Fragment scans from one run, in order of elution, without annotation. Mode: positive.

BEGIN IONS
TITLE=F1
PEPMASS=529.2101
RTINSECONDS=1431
120.0456 7
154.0433 4
301.0776 14
319.0548 58
320.0681 6
352.1702 67
353.1862 12
354.1886 8
368.1703 5
370.1886 4
371.2132 5
526.3478 13
527.3440 17
529.2149 100
END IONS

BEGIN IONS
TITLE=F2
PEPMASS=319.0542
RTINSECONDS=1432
84.9508 48
91.0478 40
97.0914 40
99.0753 56
110.0599 45
119.0837 72
132.0674 48
134.9736 60
272.1671 63
273.0812 41
279.7005 99
292.1688 53
303.1917 100
317.2985 40
END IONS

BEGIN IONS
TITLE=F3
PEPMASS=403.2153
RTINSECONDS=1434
97.0621 15
105.0682 8
119.0840 9
121.0611 7
261.0836 19
311.1969 6
324.9355 7
333.2236 20
351.2300 44
352.2317 6
369.2404 100
370.2424 8
387.2481 18
401.2359 14
END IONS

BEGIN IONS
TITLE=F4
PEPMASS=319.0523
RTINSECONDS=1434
91.0544 10
95.0725 13
99.0758 22
107.0765 11
109.0892 34
152.9811 11
162.9711 11
180.9825 34
198.9935 17
274.0960 12
290.1447 15
304.0440 14
317.2126 27
319.0562 100
END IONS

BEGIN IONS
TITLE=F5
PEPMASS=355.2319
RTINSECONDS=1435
105.0689 4
120.0740 5
128.0523 2
268.1759 3
275.1641 4
277.1493 4
278.1703 2
279.1443 5
301.2137 3
303.2173 3
320.2399 2
324.1436 3
329.1655 3
353.2288 100
END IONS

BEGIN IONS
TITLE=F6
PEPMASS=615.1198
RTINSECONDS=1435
120.0387 4
304.0387 3
319.0568 100
320.0600 21
321.1942 8
323.1970 3
333.2021 2
353.2268 4
355.2445 6
385.2036 3
388.1884 4
403.2141 5
405.2621 17
613.2955 5
END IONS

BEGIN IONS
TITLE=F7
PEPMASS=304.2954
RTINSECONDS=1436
91.0490 32
92.0514 3
212.2370 1
304.2994 100
END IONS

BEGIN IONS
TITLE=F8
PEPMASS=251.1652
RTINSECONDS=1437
95.0094 15
105.0719 26
107.0470 21
108.0203 22
109.0231 100
116.0587 18
119.0786 14
130.0283 16
135.0982 27
153.1224 13
165.0898 28
189.1738 14
197.1111 13
207.1363 19
END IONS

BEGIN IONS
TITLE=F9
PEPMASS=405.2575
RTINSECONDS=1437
97.0609 14
105.0692 9
119.0801 9
121.0636 7
131.0809 7
293.1909 6
333.2199 25
351.2293 42
352.2269 8
369.2394 100
370.2384 27
387.2513 18
403.2271 14
405.2590 98
END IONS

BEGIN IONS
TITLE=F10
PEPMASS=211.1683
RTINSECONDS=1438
93.0582 14
95.0817 48
96.0766 15
105.0579 12
107.0824 17
109.0932 35
115.0527 100
116.0534 20
117.0719 14
119.0819 17
121.0946 19
123.0996 20
140.0476 22
142.0679 14
END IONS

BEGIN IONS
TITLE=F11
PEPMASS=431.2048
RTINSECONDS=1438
91.0501 16
100.0726 40
107.0779 15
119.0802 13
120.0425 100
134.0553 11
289.0780 92
353.2259 26
355.2296 17
371.2255 15
387.1782 12
413.3024 15
414.2950 13
429.2523 76
END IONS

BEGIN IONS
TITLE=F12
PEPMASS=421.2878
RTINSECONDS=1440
105.0672 13
107.0850 7
119.0827 7
307.2382 7
325.2472 12
335.2361 22
353.2465 100
354.2488 24
367.2599 19
371.2561 27
372.2576 8
385.2744 21
386.2773 6
389.2685 8
END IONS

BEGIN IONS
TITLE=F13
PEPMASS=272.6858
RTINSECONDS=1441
94.0624 24
103.0576 57
105.0711 33
115.0523 60
117.0642 42
119.0855 35
120.0440 100
130.0579 55
131.0650 22
142.0659 26
144.0723 25
158.0903 30
171.0973 27
198.1229 26
END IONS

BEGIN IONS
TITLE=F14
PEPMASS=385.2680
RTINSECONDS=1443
95.0787 9
120.0420 8
136.9717 13
154.9839 13
172.9991 7
307.1894 9
308.9754 48
325.2233 7
326.9916 8
335.2328 8
347.2438 28
367.2604 100
368.2667 23
385.2673 88
END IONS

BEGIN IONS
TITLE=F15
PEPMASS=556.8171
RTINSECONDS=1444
120.0565 11
121.0429 6
136.0717 12
405.2773 9
459.2811 8
489.2946 8
506.8145 100
507.3193 61
507.8184 29
515.8185 61
516.3152 24
554.2577 8
554.3866 7
555.3078 14
END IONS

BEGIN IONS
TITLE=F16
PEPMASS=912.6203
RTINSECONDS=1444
120.0389 42
298.2070 88
299.2139 51
300.2151 43
333.1918 66
374.2470 100
375.2420 44
443.2912 69
445.2781 40
447.2877 46
493.2172 39
494.2328 55
495.1965 64
496.2879 60
END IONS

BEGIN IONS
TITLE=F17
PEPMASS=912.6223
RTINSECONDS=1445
130.1031 44
261.1602 45
262.1562 53
298.2088 42
299.2099 57
333.2064 43
374.2355 85
375.2415 100
418.2812 58
443.2743 84
446.2917 82
515.3470 39
522.3822 43
688.4692 40
END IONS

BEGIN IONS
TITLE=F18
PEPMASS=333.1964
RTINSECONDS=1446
91.0514 14
93.0645 9
95.0795 17
105.0647 13
107.0782 8
109.0999 20
113.0925 18
123.1122 8
133.0990 12
135.1176 8
261.2190 11
279.2299 100
280.2350 24
331.1913 11
END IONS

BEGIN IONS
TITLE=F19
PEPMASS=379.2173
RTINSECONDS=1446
92.0450 7
120.0426 100
121.0452 6
345.2172 19
361.2141 25
362.2137 5
377.2349 3
END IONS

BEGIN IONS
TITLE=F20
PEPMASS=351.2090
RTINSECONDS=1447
105.0776 1
110.0578 1
116.0703 1
273.1520 1
275.1630 2
288.2102 1
289.2071 1
290.2157 1
296.1985 1
303.1889 1
332.2034 1
333.1906 1
349.1943 9
351.2140 100
END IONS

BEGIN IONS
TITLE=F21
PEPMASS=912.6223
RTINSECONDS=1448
120.0763 26
129.1009 100
261.1616 35
298.2125 70
299.2130 52
332.1974 25
374.2416 69
375.2447 73
376.2495 27
412.2968 26
445.2795 32
446.2786 57
447.2926 28
531.3519 23
END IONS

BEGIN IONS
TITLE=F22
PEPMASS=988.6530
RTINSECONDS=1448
298.2114 5
338.2406 2
372.2253 4
374.2438 4
409.2810 3
411.2909 2
445.2781 4
455.2600 2
485.3154 3
568.3508 3
569.3492 3
895.6017 3
896.6029 4
988.6593 100
END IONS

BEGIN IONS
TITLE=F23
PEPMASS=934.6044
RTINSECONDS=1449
429.1907 18
475.7892 100
476.2921 48
497.1980 17
517.2659 23
519.2659 22
531.2272 22
795.5319 17
822.5502 17
907.6138 58
908.6261 78
909.6042 27
912.6251 42
918.5837 21
END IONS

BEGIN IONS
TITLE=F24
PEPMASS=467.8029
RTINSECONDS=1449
103.0500 4
120.0761 21
129.1003 5
397.2709 4
405.2714 3
411.2734 7
445.2978 3
448.2860 3
453.8102 22
454.3101 15
454.8006 3
459.2976 7
459.7908 3
467.8078 100
END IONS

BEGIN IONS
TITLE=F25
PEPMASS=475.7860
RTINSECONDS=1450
93.0545 1
105.0626 1
106.0632 1
120.0808 2
162.0954 1
267.1509 1
310.1637 1
311.1468 1
318.1587 1
327.1622 1
405.2502 1
461.7726 1
473.2939 2
475.7911 100
END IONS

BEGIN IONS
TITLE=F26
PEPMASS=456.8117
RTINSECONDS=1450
103.0512 10
120.0787 100
121.0818 15
129.1004 86
261.1578 12
298.2133 28
355.2663 10
374.2406 42
375.2462 11
383.2940 10
411.2893 27
417.2645 11
445.2756 44
446.2792 11
END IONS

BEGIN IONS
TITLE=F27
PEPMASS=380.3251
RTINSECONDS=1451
92.0445 6
98.0922 17
120.0426 100
121.0455 9
361.2121 22
362.2148 6
END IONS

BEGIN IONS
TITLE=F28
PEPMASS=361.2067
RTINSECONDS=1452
95.0875 15
120.0450 100
132.0764 21
144.0494 15
149.0223 16
265.1395 15
271.1446 17
281.1646 35
295.1637 16
303.1671 18
331.1901 42
344.2002 27
345.2248 26
359.2345 94
END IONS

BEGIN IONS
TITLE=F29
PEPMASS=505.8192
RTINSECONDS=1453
120.0742 4
127.0741 2
136.0421 4
261.1020 2
311.1545 1
329.1893 1
359.2484 3
405.1537 2
459.2870 2
465.1674 6
492.3027 1
503.3027 4
504.2488 2
505.8231 100
END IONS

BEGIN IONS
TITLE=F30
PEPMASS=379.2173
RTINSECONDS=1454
92.0448 8
98.0924 12
120.0431 100
121.0456 8
361.2123 24
362.2158 6
END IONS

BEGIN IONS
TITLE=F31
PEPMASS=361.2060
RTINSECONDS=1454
91.0480 14
120.0451 42
132.0789 15
174.0631 13
272.0764 15
279.2306 12
281.1688 50
283.1670 15
284.1292 13
288.1192 13
303.1527 17
322.1936 15
346.2087 13
359.2173 100
END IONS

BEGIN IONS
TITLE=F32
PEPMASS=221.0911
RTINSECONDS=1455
91.0516 7
99.0255 8
105.0679 9
107.0813 8
112.0218 26
113.0309 100
114.0349 5
117.0664 10
119.0848 13
121.1013 16
126.0396 9
132.0616 5
144.0442 45
146.0878 5
END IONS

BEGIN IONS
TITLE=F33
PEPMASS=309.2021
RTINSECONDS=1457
100.9995 2
105.0706 5
111.0655 3
117.0585 3
121.0966 2
131.0828 4
136.9689 5
145.0873 2
261.0872 4
275.2007 9
291.1870 3
293.2016 3
307.1922 16
309.2030 100
END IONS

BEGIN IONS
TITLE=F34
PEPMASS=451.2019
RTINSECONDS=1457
108.0436 26
126.0526 17
136.0376 100
137.0394 10
154.0535 6
164.0347 13
265.0818 30
266.0904 5
371.2138 11
373.2027 6
389.2113 6
405.2077 7
433.1994 10
449.2534 11
END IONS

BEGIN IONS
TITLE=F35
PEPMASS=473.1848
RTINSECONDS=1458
105.0652 20
107.0788 14
120.0425 29
144.0446 13
271.1964 14
310.1651 100
311.1745 20
314.1281 68
334.0576 21
342.1205 18
345.2300 17
445.1977 13
455.3211 15
471.2654 43
END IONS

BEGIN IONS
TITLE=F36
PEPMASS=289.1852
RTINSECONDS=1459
91.0514 15
95.0817 11
96.0485 6
99.0212 16
103.0570 15
107.0601 7
113.0292 6
118.9197 7
119.0779 8
126.0353 79
128.0294 8
154.0607 6
287.1565 6
289.1877 100
END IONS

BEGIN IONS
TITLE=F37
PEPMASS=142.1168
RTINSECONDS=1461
74.9523 2
89.0427 4
112.0151 55
113.0300 100
121.8928 4
END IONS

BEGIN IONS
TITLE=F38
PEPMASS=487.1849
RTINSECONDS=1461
100.0710 12
120.0442 20
243.0756 11
277.0780 11
287.0649 100
288.0713 19
305.0826 19
324.1466 99
325.1591 17
371.2083 11
459.1895 20
467.2632 12
468.2925 15
485.2747 30
END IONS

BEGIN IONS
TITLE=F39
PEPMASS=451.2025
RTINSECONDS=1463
108.0428 18
126.0534 11
136.0386 100
137.0414 6
146.0272 4
154.0522 7
164.0354 12
265.0830 20
266.0866 2
371.2112 2
405.2007 2
433.1941 5
END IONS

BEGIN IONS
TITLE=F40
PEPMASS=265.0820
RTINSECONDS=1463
91.0493 54
103.0505 29
105.0733 27
118.0284 44
121.0898 38
122.0626 30
134.0962 25
135.0743 62
136.0361 76
142.1233 100
148.1067 28
149.1084 29
247.1583 42
263.1593 29
END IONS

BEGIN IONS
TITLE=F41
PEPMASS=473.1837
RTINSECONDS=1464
102.0904 1
120.0383 1
186.0265 1
287.0654 2
310.1625 33
311.1669 5
314.1316 7
315.1269 2
328.1414 2
342.1214 2
445.1966 4
446.1945 1
471.2925 2
473.1901 100
END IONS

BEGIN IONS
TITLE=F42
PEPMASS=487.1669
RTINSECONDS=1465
105.0646 12
120.0404 8
121.0353 9
243.0835 9
287.0602 100
305.0702 13
321.0344 8
324.1453 80
325.1411 14
371.2090 15
389.2119 7
451.3359 8
468.2536 8
485.2794 21
END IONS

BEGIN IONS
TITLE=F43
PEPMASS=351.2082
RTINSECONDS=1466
107.0811 7
110.0600 8
120.0445 18
132.0387 8
273.1393 10
274.1414 7
287.1996 7
311.6779 6
319.1820 7
321.1960 9
333.2031 26
335.2071 7
349.1970 100
349.3315 17
END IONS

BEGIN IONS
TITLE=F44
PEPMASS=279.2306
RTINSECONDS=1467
91.0512 44
93.0682 51
95.0792 77
108.0822 44
109.1068 63
117.0676 28
121.0880 100
122.0600 35
125.0563 34
144.0836 29
252.1754 28
259.1830 35
277.0989 80
277.2038 27
END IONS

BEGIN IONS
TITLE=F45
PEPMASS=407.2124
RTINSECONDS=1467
92.0437 8
95.0802 3
119.0810 4
120.0418 100
121.0481 7
270.1468 4
288.1584 20
289.1594 6
331.1276 6
353.2444 5
369.2413 5
371.2552 8
389.2596 8
405.2375 8
END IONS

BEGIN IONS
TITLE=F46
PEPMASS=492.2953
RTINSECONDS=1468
146.0584 9
174.1264 6
318.1661 5
319.1799 13
329.1973 8
331.2142 13
347.2466 12
355.2372 5
371.2107 7
429.2095 5
459.2628 100
460.2638 36
490.2505 6
492.2924 13
END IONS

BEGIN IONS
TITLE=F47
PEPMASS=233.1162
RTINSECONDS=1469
91.0476 36
93.0406 36
100.9929 33
105.0597 100
106.0685 76
108.0689 37
109.0974 61
115.0541 43
116.0503 40
117.0554 42
121.0800 67
123.1122 37
130.0623 48
139.0664 63
END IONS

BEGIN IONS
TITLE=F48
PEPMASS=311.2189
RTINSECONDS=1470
91.0497 55
93.0644 28
95.0790 58
101.0001 70
107.0798 48
109.0995 67
121.0942 27
139.1121 24
233.1024 20
265.1645 20
275.1932 33
277.2169 17
293.2108 80
311.2175 100
END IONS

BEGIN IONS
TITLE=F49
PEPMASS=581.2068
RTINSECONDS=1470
120.0419 15
136.0356 8
305.0728 20
331.1888 8
333.2088 15
351.2086 16
353.2315 12
365.1043 10
369.2128 8
371.2137 12
387.1973 17
418.1858 17
579.3301 10
581.2112 100
END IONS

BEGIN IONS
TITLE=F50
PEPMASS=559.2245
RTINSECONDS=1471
102.0503 10
136.0357 51
141.0885 12
265.0824 31
283.0908 41
307.2094 30
308.1806 10
333.1960 10
349.1968 14
351.2090 100
352.2036 16
353.2334 16
367.1760 11
387.1965 15
END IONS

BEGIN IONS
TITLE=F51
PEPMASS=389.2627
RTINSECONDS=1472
105.0669 19
119.0835 12
131.0835 8
143.0850 8
145.1007 8
271.1690 14
317.2263 16
335.2369 61
336.2400 18
353.2477 100
354.2507 29
371.2572 44
372.2617 11
389.2655 17
END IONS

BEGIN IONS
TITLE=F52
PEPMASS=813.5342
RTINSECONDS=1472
120.0424 38
317.2251 11
335.2352 34
336.2392 18
353.2465 95
354.2508 50
371.2573 40
372.2599 22
389.2675 100
390.2702 58
391.2709 10
407.2188 67
408.2215 36
796.5403 10
END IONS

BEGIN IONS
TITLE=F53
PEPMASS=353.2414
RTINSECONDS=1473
96.0758 20
119.0831 10
128.0600 11
139.1350 12
143.0850 23
145.1006 17
271.1688 38
274.0885 20
297.1833 23
311.1990 11
317.2262 34
335.2359 49
336.2393 14
353.2445 100
END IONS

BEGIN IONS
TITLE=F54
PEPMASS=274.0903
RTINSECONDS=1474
94.0627 2
96.0765 100
97.0814 6
98.0955 3
103.0495 2
110.0930 11
116.0478 4
120.0438 9
124.1114 4
130.0665 3
138.1340 7
139.1347 49
140.1412 21
265.1699 4
END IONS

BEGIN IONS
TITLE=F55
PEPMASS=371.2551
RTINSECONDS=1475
105.0703 9
107.0840 5
117.0664 4
119.0847 5
131.0835 5
133.0968 4
143.0859 5
311.2038 4
317.2267 8
335.2362 55
336.2388 14
353.2467 100
354.2499 22
355.2489 4
END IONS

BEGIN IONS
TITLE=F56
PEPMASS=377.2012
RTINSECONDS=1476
104.0458 3
120.0424 12
129.0422 4
130.0290 7
131.0554 6
132.0447 31
133.0499 3
134.0604 5
147.0551 100
148.0509 11
205.0641 4
249.0877 22
250.0864 4
375.1932 20
END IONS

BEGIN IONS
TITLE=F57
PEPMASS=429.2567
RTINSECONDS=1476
428.9239 1
429.0471 1
429.2613 100
END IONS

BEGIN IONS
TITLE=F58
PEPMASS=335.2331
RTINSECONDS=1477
95.0824 10
107.0876 17
109.0312 8
117.0625 9
119.0797 8
120.0434 12
153.0681 11
156.0886 9
259.1467 8
288.1773 8
291.2163 10
317.2260 82
318.2269 18
333.2001 100
END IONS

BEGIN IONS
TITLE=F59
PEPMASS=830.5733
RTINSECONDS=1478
335.2354 19
353.2451 64
354.2509 30
371.2582 24
389.2668 30
390.2702 17
424.3049 81
425.3071 45
427.2298 13
429.2596 100
447.2725 16
629.3896 26
629.8902 26
814.5502 16
END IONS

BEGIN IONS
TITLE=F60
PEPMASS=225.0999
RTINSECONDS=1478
100.1059 5
109.1010 5
111.0738 4
113.0255 5
114.0265 6
115.0523 100
116.0505 15
135.0882 6
140.0477 13
142.0471 5
152.0625 4
167.0630 6
169.0705 11
205.0822 8
END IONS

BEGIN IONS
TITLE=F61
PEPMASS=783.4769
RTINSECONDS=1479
249.0822 5
333.1976 2
335.2155 5
377.2082 100
378.2118 30
379.2195 10
380.2147 2
END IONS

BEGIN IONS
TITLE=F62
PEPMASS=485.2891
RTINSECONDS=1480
120.0420 14
132.0435 8
271.1632 18
287.0656 11
324.1437 12
335.2362 30
349.1794 12
353.2490 100
354.2491 27
371.2560 64
372.2592 15
389.2680 26
390.2710 10
483.2605 13
END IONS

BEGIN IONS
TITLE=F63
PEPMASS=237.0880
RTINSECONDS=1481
91.0519 34
93.0591 46
95.0829 23
103.0493 42
105.0694 69
108.0802 32
109.0979 39
115.0485 61
117.0620 20
119.0829 48
121.0919 32
130.0649 100
133.1044 21
136.0423 35
END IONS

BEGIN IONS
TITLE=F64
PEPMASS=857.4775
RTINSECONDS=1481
136.0355 41
154.0501 8
237.0953 5
409.2095 6
451.2073 86
452.2132 100
453.2372 28
454.2944 19
455.2231 6
455.3204 4
468.1948 6
529.2265 8
530.2173 6
547.2320 13
END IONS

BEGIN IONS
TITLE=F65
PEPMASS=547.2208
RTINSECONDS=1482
120.0457 2
144.0502 3
265.1418 2
305.0729 24
306.0756 4
307.1891 2
371.2459 3
384.1996 19
385.2067 3
514.3087 2
544.3646 7
545.2217 3
545.3642 9
547.2271 100
END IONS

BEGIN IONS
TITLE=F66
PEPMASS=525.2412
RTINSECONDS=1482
95.0815 9
102.0527 12
108.0450 9
120.0612 8
126.0531 8
136.0373 100
137.0428 7
141.0889 23
154.0523 11
164.0372 13
265.0804 46
283.0915 39
284.0996 7
481.2402 8
END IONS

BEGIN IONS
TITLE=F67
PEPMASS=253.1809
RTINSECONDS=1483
94.0201 24
99.0127 27
104.0598 32
109.0279 29
111.0396 29
114.0995 26
116.0457 100
121.0709 76
126.0293 24
130.0589 34
133.0888 23
135.0759 27
163.1575 31
193.1501 24
END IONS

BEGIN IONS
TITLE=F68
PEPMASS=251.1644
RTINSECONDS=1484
91.0459 47
93.0574 39
95.0801 68
105.0598 33
107.0809 38
116.0521 25
117.0555 31
118.0680 25
119.0822 31
121.0762 53
123.0250 100
137.0861 38
143.0682 29
151.0809 32
END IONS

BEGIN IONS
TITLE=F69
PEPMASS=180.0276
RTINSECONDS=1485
91.0521 6
95.0866 4
100.0762 7
100.9994 100
102.0877 3
102.9968 12
103.0549 16
105.0618 7
120.0716 4
121.0631 47
122.0664 8
123.0844 4
131.0619 4
164.0417 4
END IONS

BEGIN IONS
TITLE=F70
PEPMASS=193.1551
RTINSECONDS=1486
94.0591 13
95.0787 100
98.0558 20
99.0684 12
101.9666 11
105.0735 15
106.0564 13
107.0838 39
109.0962 79
115.0458 12
119.0470 23
121.0686 23
121.1215 16
133.0997 27
END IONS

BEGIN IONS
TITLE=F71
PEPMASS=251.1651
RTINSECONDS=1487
91.0499 71
95.0817 40
105.0678 57
109.0850 37
116.0546 35
121.0714 56
122.0652 36
123.0236 100
125.0105 23
135.0891 28
143.0844 31
147.0864 25
155.0635 27
251.1635 41
END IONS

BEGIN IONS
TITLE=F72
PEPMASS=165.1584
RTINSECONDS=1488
103.0499 17
105.0682 100
106.0728 12
109.0987 2
122.1056 2
129.0643 2
153.1761 3
END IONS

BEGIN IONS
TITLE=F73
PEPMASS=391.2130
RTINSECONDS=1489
120.0407 9
130.0329 4
131.0611 5
132.0456 26
134.0599 5
147.0551 100
148.0481 10
249.0891 19
250.0900 5
335.2372 6
353.2469 18
354.2507 6
371.2610 8
372.2562 4
END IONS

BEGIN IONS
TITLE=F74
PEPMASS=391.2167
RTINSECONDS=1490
120.0433 8
130.0335 5
131.0602 6
132.0445 26
134.0595 4
147.0554 100
148.0518 13
205.0667 4
249.0875 19
250.0902 4
335.2349 5
353.2473 13
354.2521 6
371.2552 8
END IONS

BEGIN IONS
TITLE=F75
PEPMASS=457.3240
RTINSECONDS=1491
95.0802 5
105.0694 9
107.0834 7
109.1017 5
119.0826 13
121.0977 5
299.2032 5
375.3058 9
393.3129 11
421.3092 21
422.3116 6
439.3234 27
440.3214 6
457.3282 100
END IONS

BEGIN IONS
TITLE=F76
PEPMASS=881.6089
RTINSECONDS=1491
407.2765 25
408.2788 28
421.2995 15
422.3148 17
439.3201 41
440.3208 64
441.3271 22
457.3317 75
458.3326 100
459.3353 53
477.2900 16
478.2550 19
479.2227 15
494.3218 25
END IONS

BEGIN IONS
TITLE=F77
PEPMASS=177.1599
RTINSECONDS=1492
91.0489 11
93.0600 9
96.0397 3
99.0012 4
100.0727 9
100.9060 2
101.0000 100
102.9997 4
105.0614 12
116.0401 2
120.9535 3
121.0644 9
132.9512 2
155.0074 3
END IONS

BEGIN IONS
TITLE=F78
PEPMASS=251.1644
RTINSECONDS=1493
93.0611 41
105.0736 81
107.0825 51
108.0528 51
109.0972 100
115.0471 39
117.0885 39
119.0807 98
121.0932 73
123.0278 57
136.0927 44
159.1180 41
161.1163 40
174.9711 45
END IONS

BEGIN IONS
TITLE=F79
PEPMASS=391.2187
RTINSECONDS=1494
105.0656 10
118.0650 10
120.0425 11
130.0305 9
132.0471 27
147.0567 100
148.0525 17
249.0854 21
335.2375 15
353.2446 30
354.2525 16
355.2646 9
371.2593 9
389.2563 8
END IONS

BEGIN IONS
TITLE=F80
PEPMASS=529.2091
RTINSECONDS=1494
109.1007 3
124.0363 3
265.1403 3
287.0641 11
291.1815 3
355.1824 3
366.1880 100
367.1919 25
368.1919 4
429.2613 4
430.2582 2
497.3049 3
527.3093 9
529.2157 76
END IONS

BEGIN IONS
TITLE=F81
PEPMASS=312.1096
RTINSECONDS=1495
91.0468 25
105.0724 21
106.0621 30
117.0578 26
118.0616 100
119.0873 20
126.0326 30
132.0775 59
140.0478 93
144.0792 21
167.0609 49
174.1282 58
275.1967 32
293.2143 31
END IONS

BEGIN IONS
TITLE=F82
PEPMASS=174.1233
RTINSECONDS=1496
91.0505 37
94.0504 26
96.0400 65
97.0385 32
105.0629 31
115.0530 66
116.0599 31
117.0569 51
118.0648 45
127.1057 27
128.0433 28
130.0725 56
132.0797 100
144.0881 33
END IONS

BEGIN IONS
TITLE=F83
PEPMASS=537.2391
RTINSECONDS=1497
107.0832 34
108.0443 11
109.0975 12
136.0383 100
141.0888 9
153.0905 21
154.0492 13
265.0832 70
279.0965 26
297.1104 17
307.1867 13
345.1377 13
357.2812 9
535.3342 17
END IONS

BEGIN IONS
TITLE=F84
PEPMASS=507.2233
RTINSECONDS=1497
108.0437 18
120.0466 7
126.0537 14
136.0387 100
137.0417 7
146.0227 7
164.0368 14
265.0838 7
429.2592 66
430.2614 16
431.2750 49
432.2772 8
465.1570 11
505.3105 13
END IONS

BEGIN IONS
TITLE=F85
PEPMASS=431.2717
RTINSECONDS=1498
105.0686 2
321.2492 2
339.2617 4
351.1978 2
414.2949 19
415.3085 5
429.2595 77
431.2732 100
END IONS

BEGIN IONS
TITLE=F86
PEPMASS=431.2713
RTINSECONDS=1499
95.0805 2
105.0719 4
107.0792 4
119.0841 2
145.0960 3
277.1138 3
321.2561 5
339.2686 11
340.2701 2
351.2107 3
414.3000 35
415.3026 13
429.2598 75
431.2732 100
END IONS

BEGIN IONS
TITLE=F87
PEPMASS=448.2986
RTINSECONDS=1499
107.0813 16
108.0436 21
126.0537 15
136.0379 75
309.2563 73
310.2653 17
337.2526 26
355.2605 91
356.2661 33
373.2700 31
412.2872 15
430.2994 42
431.2928 16
448.3022 100
END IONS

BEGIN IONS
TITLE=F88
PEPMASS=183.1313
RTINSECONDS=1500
89.0315 22
93.0663 38
95.0266 20
97.0654 58
100.0773 19
101.0533 22
105.0638 43
107.0795 100
109.0974 51
111.0778 60
119.1047 19
121.0517 18
139.1126 17
166.1418 27
END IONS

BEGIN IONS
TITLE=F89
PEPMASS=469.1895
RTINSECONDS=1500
101.0567 21
120.0424 77
266.1245 67
267.1205 33
294.1270 75
306.1629 47
329.0954 18
331.1862 14
335.2131 17
389.2943 27
391.1875 14
435.2928 26
454.2952 23
467.2575 100
END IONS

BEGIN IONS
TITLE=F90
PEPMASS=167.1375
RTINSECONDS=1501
91.0542 22
96.0404 23
105.0650 37
105.9976 6
107.0763 100
108.9713 30
109.0171 23
122.0618 32
125.0891 27
133.1009 49
143.9530 4
150.0456 18
161.0770 36
END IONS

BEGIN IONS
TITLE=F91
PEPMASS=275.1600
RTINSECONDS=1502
91.0482 14
92.0487 17
96.0771 41
105.0635 25
109.0993 22
117.0634 27
119.1157 11
120.0418 100
121.0943 14
122.0751 20
123.1135 17
139.1393 20
273.1635 18
275.1595 98
END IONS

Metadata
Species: Streptomyces
MS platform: GCT
Setting: marine sponge-associated
Material: bacterial culture isolated from marine sponge
Data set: Streptomyces from around Sabang island
